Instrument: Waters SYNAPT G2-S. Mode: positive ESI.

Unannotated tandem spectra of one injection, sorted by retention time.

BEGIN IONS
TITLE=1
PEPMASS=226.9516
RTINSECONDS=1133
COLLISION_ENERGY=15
134.0990 100
END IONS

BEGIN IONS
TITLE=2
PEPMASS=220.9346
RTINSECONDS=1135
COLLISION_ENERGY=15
206.0845 100
201.6224 96
148.9077 88
END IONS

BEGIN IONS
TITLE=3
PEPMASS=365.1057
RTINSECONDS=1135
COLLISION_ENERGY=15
365.1060 25
316.7443 41
304.8354 28
298.8476 61
293.8022 32
289.8411 94
285.7962 34
279.8067 30
275.9256 34
268.8092 45
264.8068 49
262.8639 23
257.8006 30
256.8386 23
249.8113 30
248.8239 59
243.0424 32
232.8557 51
226.8760 24
217.8726 35
217.8660 32
204.8316 30
198.9053 100
185.0431 42
165.1450 23
156.9258 39
149.9093 39
119.0334 30
END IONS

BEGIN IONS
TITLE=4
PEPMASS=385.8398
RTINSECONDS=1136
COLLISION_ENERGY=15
342.8700 67
336.8363 33
324.8339 37
323.8209 60
311.8042 95
310.7980 35
302.8011 39
301.8544 77
296.8425 33
295.8177 33
295.7681 37
294.8300 51
284.7973 61
282.8100 40
281.8510 46
280.8062 32
277.8392 47
275.8116 58
274.7665 54
256.8487 100
255.8616 61
254.8506 58
252.9046 33
248.8104 28
234.9039 81
196.9875 33
176.8864 28
136.0642 44
END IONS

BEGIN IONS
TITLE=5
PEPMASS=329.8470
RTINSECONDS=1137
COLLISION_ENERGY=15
311.8404 31
297.8473 36
290.8133 36
288.8526 41
287.8552 66
287.8464 100
270.8469 56
270.8359 29
268.8659 30
266.8951 32
257.8721 56
250.8376 43
249.8318 54
248.8316 95
247.8462 31
242.7971 34
232.8275 76
232.8228 29
218.8772 34
217.9188 58
217.8441 46
215.8459 46
212.8497 42
209.8718 58
196.8961 29
167.9559 49
149.8320 49
116.0829 43
END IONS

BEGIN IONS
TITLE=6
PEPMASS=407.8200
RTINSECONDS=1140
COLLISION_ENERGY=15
401.0827 100
375.7980 42
371.7998 53
360.8729 60
346.8080 69
341.7887 71
326.7957 49
312.8314 44
294.8409 49
289.1286 47
281.7969 65
278.8410 44
277.8319 36
274.8266 36
264.7966 95
259.0950 38
256.7836 58
244.7963 35
207.0333 35
204.8340 35
203.8088 51
193.0236 67
141.9710 53
135.0097 36
131.0000 51
118.0898 85
115.9932 36
107.0838 35
END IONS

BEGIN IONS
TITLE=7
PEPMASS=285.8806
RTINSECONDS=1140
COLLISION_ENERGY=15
280.0966 10
256.8503 11
254.9123 11
250.9040 27
250.8974 14
246.8982 24
238.8829 12
230.8797 11
230.0915 11
229.8693 24
228.8914 55
227.8825 14
220.8864 34
219.8865 13
210.2277 19
209.8747 100
209.8663 24
208.8838 10
208.8737 10
196.8501 13
194.8683 13
193.2362 13
188.8355 10
186.9405 24
180.9189 22
131.0342 11
129.0552 32
END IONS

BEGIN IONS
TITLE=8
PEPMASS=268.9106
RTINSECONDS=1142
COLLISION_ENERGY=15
228.8896 54
227.8857 61
222.8952 36
210.8779 36
209.8735 38
208.9020 100
201.8572 38
199.9221 53
189.8684 67
184.1385 38
149.9096 56
138.9143 49
132.9021 43
END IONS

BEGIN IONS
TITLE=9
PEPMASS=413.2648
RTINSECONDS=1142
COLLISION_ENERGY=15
370.8097 59
357.7983 52
356.7962 52
355.9970 41
355.8067 100
355.7580 52
353.8232 52
345.8755 71
345.8197 52
334.7906 50
322.7927 60
310.8018 43
298.8626 45
282.8149 47
279.8325 67
276.7680 40
269.8530 50
267.8062 59
265.8077 64
252.8118 47
251.8188 43
250.8376 41
248.8105 64
246.7766 72
244.7968 48
231.7886 48
222.8498 40
136.0601 38
END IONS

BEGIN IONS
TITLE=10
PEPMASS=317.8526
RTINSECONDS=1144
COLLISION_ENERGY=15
298.8248 51
256.8550 54
256.0990 57
254.8480 54
252.8189 66
242.8606 66
241.8819 100
232.8607 54
231.8528 57
230.9006 43
218.8734 43
214.8754 57
214.8329 49
213.8526 54
211.8477 63
204.8926 86
198.8384 66
190.0746 60
186.8938 57
182.9013 57
173.8634 66
140.9170 46
128.8972 74
117.9106 71
114.9588 60
111.8683 46
END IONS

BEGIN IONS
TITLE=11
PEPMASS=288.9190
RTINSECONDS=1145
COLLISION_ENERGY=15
270.9527 41
253.0875 96
250.8404 41
245.0773 71
229.8862 51
216.8916 49
215.2241 52
212.8720 24
212.8671 100
212.8507 41
208.9969 49
184.9290 41
184.8500 60
183.9280 52
182.9039 52
180.8561 47
156.8656 57
155.1348 71
130.9050 41
128.8979 47
112.9014 41
END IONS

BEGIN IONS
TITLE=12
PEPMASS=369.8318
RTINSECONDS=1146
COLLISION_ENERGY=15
343.7299 51
331.7968 49
330.7944 70
326.8751 56
297.8526 60
296.8516 44
295.8410 47
289.8525 60
288.7137 49
284.8752 67
282.7931 88
274.8647 49
269.7992 56
262.9287 77
262.8024 44
256.8552 58
246.9927 51
240.8708 47
237.8506 84
236.8712 100
233.0350 49
223.7967 44
217.8664 51
200.1447 60
189.8093 53
170.2140 70
117.9869 79
112.9777 51
END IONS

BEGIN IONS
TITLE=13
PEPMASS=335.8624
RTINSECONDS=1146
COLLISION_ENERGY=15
317.8537 64
301.8552 36
301.8383 46
299.8521 30
279.1112 26
272.9924 40
265.8325 30
260.8852 60
255.8537 100
250.8348 33
248.8367 39
217.8663 27
206.9038 41
206.8978 31
206.8759 24
201.0517 27
195.1122 30
194.0366 49
189.8846 44
189.8655 67
183.1206 34
180.9042 26
173.1292 30
170.8592 46
169.8778 54
161.9821 43
158.9252 29
122.9484 47
END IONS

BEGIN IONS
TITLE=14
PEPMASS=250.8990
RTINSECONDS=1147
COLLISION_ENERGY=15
220.1360 55
192.8657 48
190.8265 48
132.9048 100
END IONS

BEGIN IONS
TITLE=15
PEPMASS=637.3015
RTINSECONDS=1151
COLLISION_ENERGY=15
591.9623 74
576.8153 33
575.6716 41
573.6754 36
564.7697 36
544.7039 34
535.6989 43
511.4711 84
507.7314 100
505.3656 34
485.7643 45
485.7334 57
484.7695 64
484.6763 76
456.7637 41
438.7542 45
427.0883 33
386.8044 36
386.7617 38
337.7750 47
324.8351 34
320.8239 88
275.7167 34
238.8802 71
220.1078 62
216.9260 34
165.0132 33
107.9492 55
END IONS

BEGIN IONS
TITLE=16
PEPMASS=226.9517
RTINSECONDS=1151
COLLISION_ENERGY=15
124.9936 100
END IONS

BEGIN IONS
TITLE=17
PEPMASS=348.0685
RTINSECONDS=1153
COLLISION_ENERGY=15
313.8276 19
295.8197 38
288.8449 32
277.8128 26
274.3189 37
267.8500 17
252.7869 16
250.8318 32
248.8318 56
223.8445 15
222.8471 41
218.9936 17
217.8695 19
215.8309 27
213.8346 23
208.0784 16
206.1726 15
205.8318 46
204.8368 81
204.8322 100
193.9224 24
187.8518 25
140.9157 23
136.0630 63
136.0564 27
131.8811 30
120.0334 15
119.0350 47
END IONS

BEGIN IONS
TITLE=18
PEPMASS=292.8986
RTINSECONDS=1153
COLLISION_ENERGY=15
259.9002 23
255.8740 20
232.8160 20
218.8372 39
209.8746 19
206.8979 32
204.8338 28
202.0555 35
199.1413 51
198.8359 20
197.1322 74
196.1607 34
192.8687 34
187.8717 26
187.8538 31
177.2028 38
174.8822 47
174.0790 26
173.8907 19
172.8585 51
169.9158 50
164.1290 19
156.9148 100
152.9188 38
144.0545 20
END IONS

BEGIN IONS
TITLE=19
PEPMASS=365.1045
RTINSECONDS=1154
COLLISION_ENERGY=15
365.1058 100
311.8390 56
309.8053 38
301.2060 56
294.8523 56
289.8375 56
285.8013 47
277.0811 42
276.8410 36
270.8793 95
265.8470 29
264.7966 33
249.8484 36
248.8491 51
246.0946 29
231.8048 35
227.1143 100
209.8771 38
209.0901 33
204.8704 67
204.8375 29
202.8955 49
195.8746 53
187.7943 45
185.8913 45
152.0523 35
135.0294 40
113.1131 29
END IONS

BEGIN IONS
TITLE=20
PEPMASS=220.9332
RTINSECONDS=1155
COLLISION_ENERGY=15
132.9030 81
110.1043 100
END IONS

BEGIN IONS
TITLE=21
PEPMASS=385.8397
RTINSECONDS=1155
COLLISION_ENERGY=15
341.2260 65
328.7852 49
326.7957 49
322.7806 88
316.7519 60
315.9551 60
311.8622 53
311.8311 51
292.9043 67
285.8378 81
285.8228 51
282.8142 86
281.8123 58
273.8565 63
269.8672 63
266.7955 100
256.8552 58
250.2203 65
249.8368 65
249.7932 63
242.0179 51
240.9174 46
239.8769 72
206.8221 95
195.8226 56
188.8620 47
172.8617 52
156.8902 51
END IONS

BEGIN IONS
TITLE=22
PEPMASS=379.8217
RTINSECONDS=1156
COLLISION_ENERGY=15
361.7149 39
346.7509 39
337.7616 52
331.7578 32
326.7971 74
322.8263 100
320.0119 44
288.8411 32
280.7987 47
276.8301 45
271.8492 58
263.8188 32
260.9871 39
254.8451 53
245.8300 69
242.8788 34
232.8514 40
231.8587 39
227.8910 74
219.9002 35
203.8534 50
202.8831 31
198.9129 42
186.9118 42
173.0774 53
163.9121 45
140.9597 40
140.9147 39
END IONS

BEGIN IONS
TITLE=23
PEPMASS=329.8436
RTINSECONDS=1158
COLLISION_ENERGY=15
295.1900 48
288.8669 33
288.8523 68
272.8357 63
270.8470 85
269.8383 50
249.8305 57
240.8797 38
232.8289 57
222.8921 40
214.9180 35
214.8245 62
213.8502 37
211.0984 40
206.8454 35
206.1064 80
205.8419 50
199.8511 33
194.0246 50
193.8443 40
192.8304 47
183.0387 43
153.0540 33
136.9930 40
130.0003 47
116.1071 100
108.0488 47
102.9532 32
END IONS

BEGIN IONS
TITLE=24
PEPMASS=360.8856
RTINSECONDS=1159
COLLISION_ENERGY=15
344.8215 42
337.0003 40
323.8278 38
322.1422 37
303.8208 38
302.7860 47
301.8469 38
300.8458 37
298.8096 38
296.8034 43
284.8016 65
282.9221 42
280.8507 90
272.7979 50
255.7768 40
252.8137 38
233.8291 45
225.9137 43
207.9049 37
206.8990 100
206.8913 38
202.8912 70
201.8696 35
197.0311 35
195.0663 48
188.9935 33
164.9153 45
154.0865 70
END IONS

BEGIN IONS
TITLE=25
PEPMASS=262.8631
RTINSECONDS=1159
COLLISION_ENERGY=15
237.8977 56
218.8954 37
212.8693 90
211.8771 39
202.8343 76
200.8828 34
198.9345 56
172.8915 80
160.9123 100
156.8969 39
144.8705 37
133.1011 61
129.9032 46
END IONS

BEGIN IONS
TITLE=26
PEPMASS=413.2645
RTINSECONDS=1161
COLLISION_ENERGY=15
413.2688 33
396.7583 100
352.8172 57
345.8276 36
335.8297 43
329.8131 48
317.8688 33
314.8503 32
309.7997 51
303.7907 49
299.9781 52
299.0042 38
279.8053 33
272.0156 36
265.8045 55
264.7989 39
260.7725 62
258.8240 41
257.7799 39
252.8391 33
248.0833 35
233.8363 30
212.8853 32
195.8883 41
185.8325 35
183.8824 33
141.0793 35
137.8692 41
END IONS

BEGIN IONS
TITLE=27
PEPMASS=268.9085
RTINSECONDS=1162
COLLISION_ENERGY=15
255.1487 31
252.9449 35
230.8795 100
228.8852 35
224.9206 78
222.9374 47
212.8820 33
212.8659 33
211.8755 45
210.8810 49
210.8727 48
208.9186 61
206.9011 98
198.9329 29
197.9544 31
171.8576 47
164.9041 51
162.8924 38
138.9171 53
128.8923 35
END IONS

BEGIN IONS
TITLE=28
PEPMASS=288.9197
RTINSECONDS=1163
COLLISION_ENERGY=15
232.8313 65
230.8846 19
229.8803 65
228.8806 28
224.9096 37
218.9030 44
218.8408 33
215.8169 26
212.8713 43
212.8437 32
211.8724 22
211.8653 100
210.8773 23
210.8710 96
206.8756 36
190.8517 26
189.9783 26
184.8853 51
178.9678 39
134.8907 26
END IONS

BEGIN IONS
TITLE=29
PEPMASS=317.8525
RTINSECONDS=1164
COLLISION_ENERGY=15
269.7899 81
268.8808 48
262.8697 31
260.8881 48
260.1388 42
258.8221 38
256.8709 29
256.8353 100
255.3135 42
242.2245 42
238.8898 58
233.8558 40
233.8330 44
230.8465 38
230.0452 38
227.8808 88
225.8387 52
217.8566 60
213.8066 44
212.8841 31
209.8772 31
191.8665 56
177.0361 35
157.9673 52
141.0687 37
136.0604 40
134.8907 35
111.8662 31
END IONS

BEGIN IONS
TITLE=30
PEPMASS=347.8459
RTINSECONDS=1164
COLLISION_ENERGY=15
331.8644 17
311.8382 26
311.8319 25
309.7958 37
277.8090 24
274.8497 18
274.7975 17
267.8525 17
265.8299 24
254.8871 18
251.8364 21
251.8257 27
250.8208 28
249.8338 26
248.8282 23
222.8484 31
216.1258 17
207.8316 32
205.8304 29
204.8345 61
204.8279 19
202.8469 22
201.8339 23
173.0789 16
156.8879 25
136.0621 100
132.1523 19
120.1511 17
END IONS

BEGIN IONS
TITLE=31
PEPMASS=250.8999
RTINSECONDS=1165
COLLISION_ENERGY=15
244.7544 100
193.9246 57
193.9172 38
188.1763 30
179.9093 43
174.8675 92
166.0674 38
162.9453 40
157.9122 36
134.9031 72
133.9105 26
END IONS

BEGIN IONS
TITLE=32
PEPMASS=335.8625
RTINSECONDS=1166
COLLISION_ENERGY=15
318.8206 52
317.8562 46
304.8046 38
298.8248 60
286.7847 38
281.1201 65
278.8344 73
275.1691 48
270.9060 42
258.1678 46
255.8579 69
252.8302 50
246.8819 54
244.8201 62
233.8403 38
223.2771 38
212.8461 42
209.0888 44
206.9010 100
205.8492 56
205.8357 75
192.0955 46
178.9105 44
177.0302 52
175.0078 42
169.8607 63
134.9001 98
128.0037 52
END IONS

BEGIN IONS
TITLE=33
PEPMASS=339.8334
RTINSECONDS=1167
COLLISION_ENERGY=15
327.9692 53
299.8116 42
285.7960 49
278.8318 42
276.8780 44
264.8056 37
256.8354 35
245.8219 74
235.1743 100
224.8760 47
218.8028 86
217.8622 60
214.8255 53
210.0505 56
209.0798 77
206.8728 67
204.8344 60
196.8506 35
196.0262 49
193.1237 79
192.8415 39
190.8671 47
187.9829 42
187.8290 87
186.9745 58
161.0240 56
139.8900 60
113.0725 58
END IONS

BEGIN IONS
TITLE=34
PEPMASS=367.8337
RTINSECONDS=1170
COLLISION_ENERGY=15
311.7965 41
310.7930 41
291.8322 39
289.8393 72
287.8443 31
277.8055 83
277.7976 35
274.8230 76
264.8579 100
263.8142 30
259.7935 30
255.8545 56
254.8448 36
254.8367 32
252.8333 63
249.8322 96
248.8235 46
242.8754 52
233.8863 30
233.8355 35
224.8310 35
221.8490 39
215.8243 46
209.8697 44
204.8322 54
171.9586 41
155.9908 41
150.9173 61
END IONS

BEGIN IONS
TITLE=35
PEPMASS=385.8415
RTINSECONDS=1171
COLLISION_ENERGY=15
364.8164 34
363.2402 42
345.7957 98
341.8480 34
329.8037 39
325.8633 40
321.8326 48
304.8684 34
300.8191 40
286.7841 50
277.8385 94
274.8593 34
267.8032 52
265.8174 45
264.8034 100
256.8551 48
256.8475 32
255.8509 32
254.8389 68
251.8225 37
250.8656 37
224.9008 58
213.8557 50
208.0926 65
206.9182 32
199.8385 45
194.8450 37
182.8936 37
END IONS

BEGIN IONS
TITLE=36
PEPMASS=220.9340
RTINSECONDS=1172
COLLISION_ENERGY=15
168.9773 100
157.2960 68
106.2020 77
105.1149 64
END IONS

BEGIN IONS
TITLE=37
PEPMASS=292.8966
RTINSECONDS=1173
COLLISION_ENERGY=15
285.7628 40
255.8762 87
254.8328 26
247.0452 57
234.8300 38
232.8336 40
227.8890 55
224.9162 34
220.8988 89
220.8834 92
220.7663 68
212.9650 28
209.8726 98
207.0637 30
203.8285 47
201.0453 40
182.1193 40
172.1614 100
171.8575 53
158.0254 47
145.0868 28
141.9153 32
134.9060 64
121.9908 40
118.9187 36
END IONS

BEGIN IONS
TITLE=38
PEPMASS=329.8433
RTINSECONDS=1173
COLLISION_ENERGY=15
306.8521 57
292.8591 54
289.8496 87
288.0988 41
287.8391 37
287.1093 41
271.8324 64
251.8443 41
250.8146 66
249.8365 100
249.8288 38
243.9410 37
233.8260 42
232.8330 98
219.8385 55
217.8476 38
217.8405 45
214.9214 37
212.8685 46
199.8356 50
189.8431 40
189.8361 48
182.8967 63
177.1619 57
171.8655 35
133.1617 41
132.9022 54
123.9845 41
END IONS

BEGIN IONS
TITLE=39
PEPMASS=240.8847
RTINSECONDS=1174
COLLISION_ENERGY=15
199.0852 97
178.9281 47
170.9439 66
142.9413 100
END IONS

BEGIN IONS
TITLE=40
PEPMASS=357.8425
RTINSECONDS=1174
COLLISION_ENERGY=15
329.8497 67
322.7605 31
321.8280 52
293.8311 51
287.2949 35
286.8426 34
272.8507 31
270.8573 29
264.8002 48
256.9567 34
255.8487 59
254.8381 29
237.8333 30
233.0316 44
224.9129 27
223.8260 27
223.8129 56
218.8740 30
214.9141 34
211.8533 29
206.8986 100
191.8290 37
189.8320 39
180.8889 34
178.9028 46
157.9354 27
140.9187 60
134.8968 43
END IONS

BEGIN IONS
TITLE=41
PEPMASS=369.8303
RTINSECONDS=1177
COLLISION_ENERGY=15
340.0418 63
325.1306 37
313.8452 46
310.8007 50
310.7950 46
303.0519 44
284.8769 33
279.8019 30
277.8455 41
275.9200 76
259.0591 35
254.1336 35
248.8244 41
247.8436 41
247.1000 43
223.9951 39
198.1891 48
192.0701 31
190.8466 46
188.9221 39
187.1445 43
181.0541 41
145.0190 30
137.0457 30
122.8676 41
119.0363 37
117.0010 35
112.9934 100
END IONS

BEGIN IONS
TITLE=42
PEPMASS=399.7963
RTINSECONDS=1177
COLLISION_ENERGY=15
387.9330 34
366.7985 44
364.8148 73
339.8226 100
335.8097 35
328.0784 34
326.8036 55
320.7580 34
314.8799 60
310.8609 42
308.8590 37
302.7972 35
301.7942 42
297.8094 37
289.7855 45
287.7577 40
283.1090 74
279.8090 47
271.8121 63
267.8498 44
264.8646 37
249.7974 39
247.8218 39
235.2949 35
211.9392 39
188.8592 39
173.8554 35
164.9406 35
END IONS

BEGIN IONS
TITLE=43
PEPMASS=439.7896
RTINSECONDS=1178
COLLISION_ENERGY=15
399.8088 80
396.9283 95
390.1688 100
379.7660 50
371.9194 62
365.1144 65
359.7917 100
355.3230 80
354.7419 52
353.2006 83
351.0210 58
345.8159 58
338.7680 65
336.7877 90
323.1122 65
317.7951 55
307.8611 75
292.8181 62
292.7620 52
278.8721 60
277.3117 58
272.8125 60
251.8240 50
240.8807 48
222.9827 75
186.9118 62
142.0830 49
136.0642 52
END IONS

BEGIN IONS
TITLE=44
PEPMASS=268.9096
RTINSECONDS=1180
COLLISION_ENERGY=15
260.2804 96
226.9141 53
211.8724 100
210.8831 62
209.8706 65
208.9010 36
202.8749 39
198.8559 22
190.9130 35
189.8831 25
187.8542 21
186.8700 49
180.8071 39
151.9092 35
144.9105 42
128.0517 36
119.0858 43
100.0225 32
END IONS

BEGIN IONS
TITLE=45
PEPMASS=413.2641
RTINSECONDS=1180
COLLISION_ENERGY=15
398.0640 80
375.8114 52
357.7602 55
355.8116 46
348.9088 84
348.8263 73
334.8572 50
327.8041 83
326.9602 43
320.8218 45
306.7950 70
304.7591 66
294.8022 86
291.0107 54
285.8205 52
285.7702 52
283.8192 91
281.7977 46
267.8047 77
264.8172 46
264.8032 53
256.8517 43
249.8102 62
237.8383 54
213.8304 46
212.8724 100
205.8363 41
161.0983 52
END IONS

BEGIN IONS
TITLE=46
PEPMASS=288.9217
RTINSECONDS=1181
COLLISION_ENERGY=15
259.8912 41
251.8951 57
249.8781 38
247.8801 48
244.9002 41
233.1418 50
229.8664 38
227.8462 55
220.0831 39
213.8815 39
212.8778 38
212.8673 45
212.8406 44
211.8905 100
211.8664 91
210.8842 43
208.8294 54
201.0510 41
201.0436 43
190.0744 38
184.8856 57
163.8819 68
144.8683 38
144.8632 36
140.9079 39
133.1013 38
132.8985 34
121.1001 43
END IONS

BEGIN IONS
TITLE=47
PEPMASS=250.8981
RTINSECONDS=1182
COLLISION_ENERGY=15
232.8382 65
214.8190 78
187.1450 38
183.8839 38
179.9140 95
172.8605 43
162.0260 53
159.8786 49
159.0518 73
150.9157 51
149.9035 51
142.9282 70
131.8826 100
118.8908 95
107.0693 57
103.0059 38
END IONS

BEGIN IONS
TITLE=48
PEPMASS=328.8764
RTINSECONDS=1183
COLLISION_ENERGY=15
305.8613 29
298.0810 22
290.8613 40
289.8487 28
288.8629 32
287.8505 100
287.8428 38
272.8376 23
271.8434 68
270.8457 26
269.8398 49
250.8936 21
250.8417 25
249.8350 30
248.8279 43
233.8345 30
232.8289 45
227.8693 18
226.9003 18
217.8419 38
210.8518 26
204.8315 22
194.8775 27
187.8356 19
186.8344 20
172.8619 29
133.0406 31
118.9190 21
END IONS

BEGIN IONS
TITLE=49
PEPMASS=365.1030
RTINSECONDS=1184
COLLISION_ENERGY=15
319.8558 84
319.8167 37
303.0850 35
300.8459 69
292.7844 41
290.8356 43
290.7969 78
289.8324 35
286.8013 39
283.8007 37
279.3011 65
277.8098 39
267.8110 39
248.8209 35
247.8422 67
237.8749 59
232.8512 92
231.8093 39
212.8909 45
203.8445 63
200.9525 49
187.8572 69
180.8689 33
156.8874 49
143.8577 100
136.0778 61
133.9077 39
123.0469 55
END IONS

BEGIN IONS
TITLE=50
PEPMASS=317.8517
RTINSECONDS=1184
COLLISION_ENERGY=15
280.8226 73
272.9102 52
261.8420 37
255.8580 58
250.8366 35
235.8610 31
233.8333 100
222.8267 62
219.8305 50
216.8268 42
215.8362 65
214.8317 50
206.9080 38
206.8816 29
197.8413 85
193.9021 48
191.8250 29
189.1685 44
188.9202 29
188.8531 48
188.8380 56
184.0930 31
181.1424 48
174.8966 81
150.9174 75
134.9017 88
130.1475 32
119.0138 69
END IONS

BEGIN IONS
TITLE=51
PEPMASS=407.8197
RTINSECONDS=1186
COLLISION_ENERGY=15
393.7873 100
392.7111 51
371.8224 51
368.7942 49
364.7526 44
341.8810 42
329.8009 51
318.8285 40
308.7897 78
301.8085 44
292.9041 56
286.7879 64
277.8356 53
268.7966 40
264.8002 66
264.7932 49
257.7619 49
257.0514 49
251.1013 60
246.8933 42
245.7963 47
221.8914 49
217.8665 51
212.8781 42
204.0355 78
164.9331 58
161.9785 53
160.9902 100
END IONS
